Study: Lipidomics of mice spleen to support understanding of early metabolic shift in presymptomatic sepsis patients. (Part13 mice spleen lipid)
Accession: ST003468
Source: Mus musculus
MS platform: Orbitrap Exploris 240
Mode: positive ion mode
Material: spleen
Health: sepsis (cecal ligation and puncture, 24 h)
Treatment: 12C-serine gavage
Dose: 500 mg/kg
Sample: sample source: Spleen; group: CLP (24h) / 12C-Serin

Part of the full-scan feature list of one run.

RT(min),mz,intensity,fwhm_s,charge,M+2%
7.05,832.585,1.2e7,11,1,16
7.07,836.544,1.1e7,9,1,16
7.11,792.590,8.4e6,9,1,15
7.11,858.601,5.2e6,9,1,19
7.18,744.260,1.2e8,7,1,55
7.18,732.554,1.2e8,17,1,11
7.18,772.292,5.0e6,7,1,55
7.18,754.536,4.4e6,18,1,14
7.24,536.165,1.2e7,7,1,33
7.28,887.564,8.1e6,7,1,18
7.30,904.591,3.9e7,7,1,19
7.30,627.535,5.5e6,7,1,11
7.32,202.078,6.9e6,8,1,-
7.33,782.569,7.5e8,7,1,13
7.33,764.523,4.7e7,7,1,14
7.33,820.525,7.3e6,8,-,-
7.36,804.551,2.7e7,8,1,15
7.37,821.530,3.1e6,8,1,15
7.38,768.591,3.4e6,9,-,-
7.42,748.527,5.8e6,8,1,14
7.42,835.604,4.2e6,14,-,-
7.52,880.262,6.0e6,7,1,71
7.53,760.201,1.8e7,7,1,60
7.53,895.278,2.8e6,7,1,43
7.54,852.230,2.2e7,7,1,66
7.54,705.591,1.0e7,9,1,11
7.54,908.293,4.2e6,7,1,69
7.54,817.193,2.8e6,7,-,-
7.54,894.277,2.7e6,7,-,-
7.56,808.585,1.8e8,9,1,15
7.56,790.538,1.6e7,9,1,14
7.56,830.567,6.5e6,9,1,-
7.56,722.553,2.9e6,8,1,15
7.60,812.544,2.4e7,8,1,17
7.60,700.573,5.3e6,8,1,12
7.63,202.078,7.4e6,9,1,-
7.63,790.576,6.1e6,7,1,-
7.64,758.569,8.6e8,9,1,12
7.64,780.551,2.8e7,10,1,-
7.65,796.525,7.1e6,10,1,20
7.66,742.196,9.9e6,7,-,-
7.66,743.195,7.6e6,8,1,23
7.66,838.560,4.8e6,8,1,-
7.67,776.232,2.2e7,9,1,60
7.67,741.195,1.3e7,8,-,-
7.69,804.264,4.6e6,8,1,63
7.69,669.155,2.8e6,8,1,51
7.84,700.234,3.2e7,7,1,54
7.87,788.544,7.6e6,9,1,-
7.88,784.585,2.1e8,9,1,14
7.88,806.567,1.1e7,8,1,-
7.88,822.541,2.8e6,7,1,21
7.89,834.601,2.4e7,8,1,17
7.90,740.522,4.4e7,8,1,13
7.95,720.554,1.7e7,10,1,11
8.03,983.332,1.1e7,8,1,-
8.03,792.591,9.7e6,10,1,14
8.03,967.319,7.6e6,10,-,-
8.03,355.070,3.2e6,8,-,-
8.06,952.301,3.3e7,8,1,73
8.06,945.199,4.6e6,8,-,-
8.06,359.029,2.7e6,8,1,25
8.07,924.270,6.4e8,8,1,78
8.07,981.333,2.2e7,8,1,-
8.07,980.333,2.2e7,8,-,-
8.07,202.078,9.8e6,8,1,-
8.07,968.320,6.4e6,9,1,37
8.07,946.200,4.4e6,8,1,52
8.07,889.232,2.7e6,8,-,-
8.08,925.174,2.8e6,9,-,-
8.09,966.317,9.4e6,9,-,-
8.10,850.251,8.7e6,8,1,68
8.10,743.174,3.3e6,8,-,-
8.14,766.538,2.4e7,12,1,12
8.17,753.613,8.3e7,9,1,12
8.17,853.231,1.4e7,8,-,-
8.17,908.293,8.3e6,10,1,71
8.17,894.278,4.2e6,8,-,-
8.17,856.228,3.6e6,8,-,-
8.17,857.185,3.0e6,8,1,64
8.17,692.559,2.8e6,9,1,13
8.19,880.262,9.0e6,9,1,69
8.19,775.595,3.0e6,10,1,12
8.21,852.230,1.7e7,8,-,-
8.21,854.229,1.2e7,8,1,-
8.21,752.607,5.5e6,10,-,-
8.21,895.279,3.2e6,8,1,-
8.22,818.606,1.7e7,10,1,16
8.23,810.601,2.0e7,10,1,16
8.23,716.523,1.3e7,9,1,12
8.24,746.570,7.2e6,12,1,-
8.26,785.588,2.2e7,12,1,6
8.27,766.575,1.9e7,9,1,13
8.31,776.232,3.6e6,9,1,55
8.32,748.528,4.9e7,8,1,12
8.49,796.585,3.9e6,9,1,15
8.50,774.544,8.7e6,13,1,15
8.50,742.538,8.0e6,10,1,12
8.50,718.575,5.6e6,18,1,-
8.68,768.590,3.6e7,11,1,12
8.85,772.585,3.7e6,12,1,13
8.90,794.606,7.1e7,13,1,14
8.95,816.588,3.5e6,12,1,17
8.98,797.616,2.7e6,14,-,-
8.99,724.528,8.6e7,10,1,12
8.99,820.621,5.3e6,11,1,-
8.99,1105.171,2.7e6,11,1,62
9.00,810.601,3.5e7,11,1,15
9.00,746.509,4.0e6,9,1,-
9.05,731.606,2.3e7,11,1,12
9.09,834.601,3.2e7,10,1,-
9.09,744.590,2.9e7,13,1,13
9.14,202.078,6.3e6,10,-,-
9.14,735.486,3.1e6,10,1,-
9.15,772.526,9.5e6,12,1,-
9.15,754.540,3.3e6,8,1,-
9.17,734.569,9.1e8,10,1,11
9.17,750.543,4.1e7,12,1,13
9.17,1484.105,3.2e6,8,1,50
9.18,1468.132,1.3e7,7,1,46
9.19,756.551,3.5e7,11,1,13
9.23,840.575,5.9e6,10,1,-
9.24,770.606,2.0e7,11,1,13
9.24,836.614,7.9e6,20,1,-
9.46,760.585,3.7e8,13,1,12
9.46,782.567,1.9e7,12,-,-
9.46,798.541,4.5e6,11,1,18
9.46,700.528,4.0e6,10,1,16
9.49,783.570,9.0e6,12,-,-
9.49,760.494,2.7e6,13,1,12
9.54,818.279,8.8e7,9,1,63
9.56,846.311,4.2e6,7,1,62
9.57,610.184,1.3e7,9,1,42
9.63,752.559,3.0e6,14,1,14
9.68,611.609,3.8e6,9,1,10
9.71,538.519,1.6e7,9,1,7
9.71,520.509,1.0e7,9,1,7
9.71,560.501,8.6e6,9,1,9
9.72,768.554,5.8e6,11,1,16
9.76,790.560,5.6e6,11,1,-
9.79,832.582,1.0e7,9,1,15
9.80,810.600,2.0e8,9,1,14
9.80,792.554,3.7e7,9,1,14
9.80,770.606,3.3e6,11,1,16
9.81,786.601,7.8e7,11,1,13
9.81,808.583,3.9e6,11,1,-
9.86,834.220,7.7e6,9,1,70
9.87,894.187,2.8e7,9,1,74
9.87,836.617,1.3e7,11,1,15
9.88,922.218,6.7e6,8,1,72
10.17,1012.268,3.2e6,9,1,91
10.19,786.601,1.1e8,10,1,14
10.19,984.237,7.1e6,9,1,84
10.19,808.583,4.1e6,9,1,-
10.23,812.616,8.1e6,16,1,16
10.23,718.538,6.0e6,14,1,11
10.31,1044.204,5.6e6,11,1,95
10.44,774.253,2.0e7,8,1,63
10.46,862.251,6.9e6,8,1,65
10.47,817.193,4.8e6,9,1,67
10.48,834.220,5.5e7,9,1,66
10.48,718.575,4.9e6,11,1,17
10.50,1026.320,1.3e7,11,1,88
10.50,1054.352,1.1e7,8,1,95
10.50,1041.335,4.7e6,10,1,-
10.50,1040.333,4.3e6,11,-,-
10.50,790.535,3.9e6,12,1,-
10.50,1019.217,2.8e6,11,-,-
10.52,1021.216,2.9e6,10,1,42
10.54,998.289,3.6e8,10,1,89
10.55,1030.318,4.0e6,12,-,-
10.56,768.554,1.1e8,10,1,13
10.57,736.543,2.5e8,11,1,14
10.57,1398.990,2.1e7,8,1,55
10.57,723.531,1.7e7,11,1,7
10.57,202.078,8.5e6,12,1,-
10.57,750.559,8.4e6,10,1,19
10.57,748.585,3.5e6,11,-,-
10.58,663.454,1.1e8,10,1,12
10.58,680.480,8.3e7,9,1,13
10.58,1342.927,1.6e7,7,1,40
10.58,701.410,1.5e7,12,1,17
10.58,764.574,1.2e7,10,1,15
10.58,744.553,4.9e6,14,1,14
10.59,708.512,5.4e7,12,1,13
10.59,685.436,1.8e7,11,1,12
10.59,706.496,5.6e6,9,1,-
10.59,1347.882,4.1e6,8,1,46
10.60,722.528,3.3e7,11,-,-
10.60,1370.957,4.6e6,8,1,49
10.61,694.496,2.8e6,10,1,14
10.65,794.569,7.8e6,11,1,16
10.65,796.621,4.6e6,13,-,-
10.74,984.237,4.8e6,10,1,84
10.93,720.590,2.4e7,15,-,-
10.94,834.220,3.5e6,10,1,63
10.97,721.594,1.1e7,14,1,5
10.98,744.554,1.3e7,11,1,13
10.99,812.616,7.8e6,12,1,16
11.06,752.559,1.3e7,11,1,12
11.09,776.559,7.7e6,11,1,-
11.13,746.606,3.9e7,15,1,12
11.45,834.220,1.4e7,11,1,67
11.61,796.622,4.1e6,15,1,14
11.84,770.570,3.1e6,12,1,12
11.99,752.559,1.5e7,12,1,13
12.00,838.632,3.3e6,13,1,-
12.07,759.638,4.0e6,14,1,12
12.15,984.237,3.8e6,12,1,86
12.21,762.601,1.5e7,13,1,13
12.31,684.203,8.8e6,11,1,47
12.57,811.669,1.9e7,13,1,15
12.58,920.330,2.8e6,9,1,74
12.59,892.298,5.1e7,11,1,71
12.62,788.616,1.6e7,24,1,13
12.70,908.239,3.3e6,11,1,78
12.83,1040.299,2.8e6,12,1,90
12.84,796.585,7.0e6,13,1,14
13.07,984.237,1.0e7,7,1,83
13.07,1012.268,3.0e6,7,1,86
13.09,814.633,3.1e6,14,1,17
13.15,774.253,1.9e7,4,1,59
13.15,667.177,6.7e6,4,1,50
13.15,757.227,4.8e6,4,1,58
13.16,824.653,2.7e6,6,1,19
13.20,1072.308,7.6e8,4,1,101
13.20,1128.370,5.2e7,3,1,96
13.20,1100.338,2.9e7,4,1,90
13.20,202.078,1.6e7,3,1,-
13.20,1114.351,1.2e7,4,1,92
13.20,1073.187,5.2e6,4,1,49
13.20,1074.460,4.4e6,4,-,-
13.20,1093.237,4.0e6,4,1,91
13.20,1113.333,4.0e6,5,-,-
13.20,355.070,3.2e6,5,-,-
13.20,359.028,3.1e6,3,-,-
13.20,1037.265,3.1e6,3,1,92
13.20,840.649,2.8e6,6,1,-
13.21,1135.254,2.9e6,5,-,-
13.21,1099.319,2.9e6,4,-,-
13.22,1040.301,1.2e7,4,1,95
13.22,968.210,3.9e6,3,1,51
13.22,967.210,3.9e6,3,-,-
13.22,1012.268,3.3e6,5,1,90
13.23,984.237,1.7e7,5,1,89
13.23,746.570,1.7e7,5,1,12
13.24,848.272,3.9e7,3,1,68
13.28,799.669,3.0e6,5,1,-
13.30,813.684,3.3e6,5,1,-
13.31,536.613,6.1e6,3,1,8
13.31,830.650,3.7e6,4,1,-
13.32,808.666,4.1e6,4,1,16
13.38,908.239,3.7e6,4,1,78
13.39,1044.204,8.9e6,5,1,94
13.39,1100.267,6.1e6,5,1,98
13.40,1190.316,3.0e6,6,1,103
13.41,748.622,7.0e6,5,1,12
13.41,1134.254,5.7e6,6,1,105
13.42,780.590,1.0e7,4,1,15
13.43,744.206,4.8e6,3,1,57
13.43,924.270,3.9e6,3,1,72
13.44,649.517,3.3e6,4,1,11
13.44,644.562,3.3e6,4,1,13
13.50,984.237,3.0e7,4,1,85
13.50,1040.299,1.0e7,4,1,90
13.50,1012.267,7.5e6,3,1,79
13.50,786.308,6.3e6,4,1,57
13.50,1026.284,4.2e6,4,1,84
13.54,924.270,2.3e7,3,1,79
13.57,966.317,1.6e8,3,1,82
13.57,1022.380,6.3e6,3,1,80
13.57,730.575,2.9e6,5,1,-
13.58,982.258,8.1e6,3,1,-
13.58,994.348,4.6e6,3,1,77
13.61,780.590,7.2e6,4,1,-
13.62,1146.327,5.8e8,3,1,-
13.62,813.684,2.3e8,4,1,15
13.62,1202.389,5.1e7,3,1,-
13.62,835.666,2.8e7,5,1,16
13.62,202.078,1.7e7,4,1,-
13.62,1174.357,1.3e7,4,1,-
13.62,1188.369,9.0e6,3,1,80
13.62,851.639,5.1e6,4,1,21
13.62,1147.159,4.9e6,3,1,64
13.62,1147.495,4.7e6,3,-,-
13.62,1147.462,3.1e6,3,-,-
13.62,203.086,3.0e6,4,-,-
13.62,1167.255,2.9e6,4,1,87
13.62,1149.493,2.8e6,3,-,-
13.63,824.615,3.4e6,4,1,-
13.63,359.029,2.8e6,4,1,-
13.64,787.669,4.9e7,5,1,14
13.64,809.651,6.1e6,4,1,-
13.64,790.632,4.2e6,5,1,18
13.65,924.270,1.1e7,4,1,74
13.65,816.648,5.9e6,5,1,15
13.66,758.222,2.1e7,4,1,56
13.66,1134.254,6.7e6,5,1,109
13.66,607.470,5.4e6,4,1,11
13.67,591.496,1.8e7,4,1,8
13.67,1160.003,8.9e6,3,1,27
13.67,586.541,6.6e6,3,1,8
13.67,551.503,4.5e6,4,1,7
13.67,1190.312,4.5e6,3,1,-
13.68,651.532,3.7e6,3,1,11
13.68,663.454,3.5e6,62,1,-
13.68,646.577,3.5e6,3,1,10
13.68,684.239,3.1e6,4,1,49
13.69,742.281,3.5e6,3,-,-
13.69,743.282,2.7e6,3,1,31
13.75,922.291,2.9e7,4,1,-
13.75,1352.206,2.8e6,4,1,-
13.77,980.333,3.4e6,3,1,80
13.77,952.301,3.0e6,4,-,-
13.77,693.564,2.9e6,4,1,10
13.77,953.302,2.9e6,4,1,48
13.78,926.270,1.7e7,3,1,29
13.85,1176.210,1.2e7,5,1,-
13.85,1236.177,1.1e7,4,1,-
13.85,1292.239,7.9e6,4,1,-
13.85,1232.273,6.5e6,5,1,-
13.85,1086.160,2.8e6,3,1,93
13.86,810.682,2.0e7,4,1,17
13.86,832.664,1.6e7,4,1,15
13.86,815.700,6.6e6,4,1,13
13.86,1074.288,5.1e6,3,1,101
13.88,784.666,5.3e6,4,1,15
13.88,806.648,4.3e6,4,1,10
13.89,1026.193,2.0e7,3,1,100
13.91,646.613,2.3e7,4,1,11
13.91,668.595,1.3e7,4,1,12
13.91,719.702,7.4e6,4,1,-
13.91,628.603,6.5e6,4,1,9
13.93,1276.408,4.4e7,3,1,-
13.93,736.543,1.9e7,58,1,15
13.93,1074.288,7.1e6,5,1,110
13.93,1130.349,5.6e6,3,1,108
13.93,1222.201,2.8e6,3,3,-
13.94,1220.345,4.5e8,3,1,-
13.94,1248.374,1.3e7,3,1,-
13.94,202.078,1.2e7,4,1,-
13.94,1262.385,9.8e6,3,1,97
13.94,1190.314,5.0e6,5,1,97
13.94,1221.160,3.3e6,3,1,80
13.94,1117.243,3.1e6,4,1,69
13.94,1261.372,3.0e6,4,-,-
13.96,1136.254,4.3e6,4,1,31
13.96,1134.255,3.1e6,5,1,-
13.97,801.684,7.8e6,5,1,19
13.97,1326.227,3.4e6,10,1,-
13.98,1040.336,1.3e8,3,1,93
13.98,1096.399,7.1e6,3,1,90
13.98,1237.178,5.8e6,3,1,68
13.98,1293.240,5.1e6,3,-,-
13.98,1236.177,4.3e6,3,-,-
13.98,1068.366,3.0e6,3,1,80
13.99,818.225,3.4e6,3,1,56
14.00,1056.277,5.0e6,4,1,99
14.01,860.326,6.3e6,3,1,60
14.03,1176.210,3.2e7,4,1,-
14.03,1232.273,1.1e7,3,1,-
14.03,1204.239,3.0e6,4,1,95
14.04,1074.288,6.2e6,5,1,96
14.04,1130.350,3.4e6,5,1,104
14.12,1116.243,2.4e7,4,1,108
14.12,1172.306,6.1e6,4,1,-
14.14,996.310,1.7e7,3,1,86
14.16,1176.210,1.8e7,4,1,-
14.16,1232.273,7.2e6,4,1,-
14.17,832.241,1.1e7,3,1,67
14.19,966.226,1.1e7,4,1,87
14.19,816.300,2.9e6,3,-,-
14.22,1294.364,3.2e8,3,1,-
14.22,1351.427,4.3e7,4,1,84
14.22,1350.427,3.1e7,4,-,-
14.22,1323.398,1.0e7,3,1,76
14.22,1322.396,7.0e6,4,-,-
14.22,1336.401,6.6e6,4,1,-
14.22,202.078,5.3e6,5,1,-
14.22,1296.566,2.7e6,3,1,49
14.23,815.700,2.5e7,5,1,14
14.27,619.527,2.6e7,4,1,9
14.27,614.572,2.2e7,4,1,9
14.27,1216.065,1.5e7,4,1,38
14.27,579.535,9.7e6,4,1,10
14.27,635.501,7.8e6,4,1,13
14.28,647.459,3.6e7,4,1,11
14.30,1171.418,7.6e6,3,1,69
14.30,1057.276,6.6e6,5,1,65
14.30,1170.417,6.3e6,4,-,-
14.30,1056.275,6.1e6,5,-,-
14.31,1114.355,9.0e7,3,1,104
14.34,1130.295,2.8e6,4,1,-
14.38,648.629,4.0e7,4,1,11
14.38,670.611,2.4e7,4,1,11
14.38,630.619,1.1e7,4,1,11
14.38,686.585,3.8e6,4,1,14
14.39,721.718,1.5e7,4,1,13
14.39,707.704,2.9e6,4,1,14
14.41,812.698,6.3e6,5,1,14
